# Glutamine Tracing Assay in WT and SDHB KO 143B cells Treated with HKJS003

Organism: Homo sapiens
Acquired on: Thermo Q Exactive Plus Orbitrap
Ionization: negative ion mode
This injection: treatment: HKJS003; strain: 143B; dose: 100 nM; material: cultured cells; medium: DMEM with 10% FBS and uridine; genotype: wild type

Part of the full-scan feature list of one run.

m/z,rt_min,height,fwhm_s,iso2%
117.020,12.74,2.3e5,7,-
94.003,12.74,2.1e5,22,-
176.082,12.74,1.7e5,23,-
142.040,12.74,1.4e5,14,-
229.084,12.74,1.3e5,7,-
137.046,12.74,1.3e5,11,-
162.030,12.74,1.3e5,24,-
219.088,12.74,1.2e5,14,-
212.057,12.74,1.0e5,7,-
215.093,12.74,1.0e5,23,-
84.019,12.74,8.9e4,19,-
158.054,12.74,8.7e4,11,-
146.046,12.74,8.3e4,11,-
94.040,12.74,8.0e4,17,-
119.035,12.74,7.9e4,20,-
201.089,12.74,7.7e4,26,-
109.003,12.74,7.5e4,9,-
169.086,12.74,7.4e4,194,-
108.032,12.74,7.2e4,11,-
178.073,12.74,7.2e4,11,-
206.068,12.74,6.5e4,19,-
264.100,12.74,6.3e4,5,-
188.057,12.76,2.3e5,13,-
147.030,12.76,2.1e5,13,-
225.089,12.76,1.9e5,24,-
174.078,12.76,1.7e5,14,-
158.035,12.76,1.6e5,23,-
211.073,12.76,1.5e5,14,-
241.084,12.76,1.4e5,6,-
217.073,12.76,1.4e5,23,-
176.057,12.76,1.3e5,13,-
172.051,12.76,1.3e5,14,-
230.105,12.76,1.3e5,16,-
255.100,12.76,1.3e5,5,-
170.046,12.76,1.2e5,13,-
218.068,12.76,1.2e5,13,-
155.036,12.76,1.1e5,24,-
148.062,12.76,1.0e5,24,-
132.039,12.76,1.0e5,23,-
188.093,12.76,1.0e5,14,-
189.041,12.76,8.0e4,24,-
187.073,12.76,7.8e4,16,-
215.068,12.76,7.8e4,6,-
174.041,12.76,7.8e4,23,-
144.019,12.76,7.7e4,13,-
207.088,12.76,7.7e4,24,-
172.070,12.76,7.6e4,23,-
135.038,12.76,7.1e4,9,-
234.100,12.76,6.9e4,6,-
217.084,12.76,6.8e4,11,-
186.067,12.76,6.8e4,22,-
129.029,12.76,6.8e4,11,-
176.065,12.76,6.7e4,11,-
163.050,12.76,6.5e4,24,-
226.110,12.76,6.5e4,5,-
136.039,12.84,7.3e4,48,-
160.062,12.88,2.3e5,10,-
117.020,12.88,2.3e5,7,-
159.030,12.88,2.1e5,10,-
76.003,12.88,1.9e5,16,-
199.062,12.88,1.8e5,10,-
200.057,12.88,1.8e5,10,-
162.078,12.88,1.8e5,24,-
89.013,12.88,1.7e5,24,-
243.100,12.88,1.5e5,6,-
232.084,12.88,1.5e5,10,-
143.035,12.88,1.4e5,7,-
237.089,12.88,1.4e5,5,-
226.073,12.88,1.3e5,10,-
118.004,12.88,1.3e5,9,-
182.047,12.88,1.2e5,10,-
147.055,12.88,1.1e5,26,-
117.045,12.88,1.1e5,9,-
190.062,12.88,1.0e5,32,-
97.003,12.88,9.8e4,10,-
123.030,12.88,9.4e4,23,-
144.019,12.88,9.0e4,6,-
79.029,12.88,9.0e4,23,-
192.077,12.88,8.8e4,10,-
123.038,12.88,8.3e4,10,-
122.071,12.88,8.0e4,16,-
160.070,12.88,7.8e4,24,-
158.054,12.88,7.7e4,9,-
141.066,12.88,7.6e4,58,-
164.065,12.88,7.6e4,16,-
218.104,12.88,7.5e4,56,-
149.082,12.88,7.2e4,6,-
227.068,12.88,6.8e4,13,-
181.051,12.88,6.8e4,7,-
182.056,12.88,6.8e4,7,-
271.082,12.88,6.7e4,19,-
257.079,12.88,6.5e4,4,-
229.073,12.88,6.4e4,4,-
217.084,12.88,6.4e4,9,-
194.056,12.88,6.3e4,7,-
222.078,12.88,6.2e4,4,-
293.064,12.91,1.5e5,23,-
168.041,12.91,6.4e4,9,-
195.086,12.93,3.1e5,22,-
156.077,12.93,8.1e4,16,-
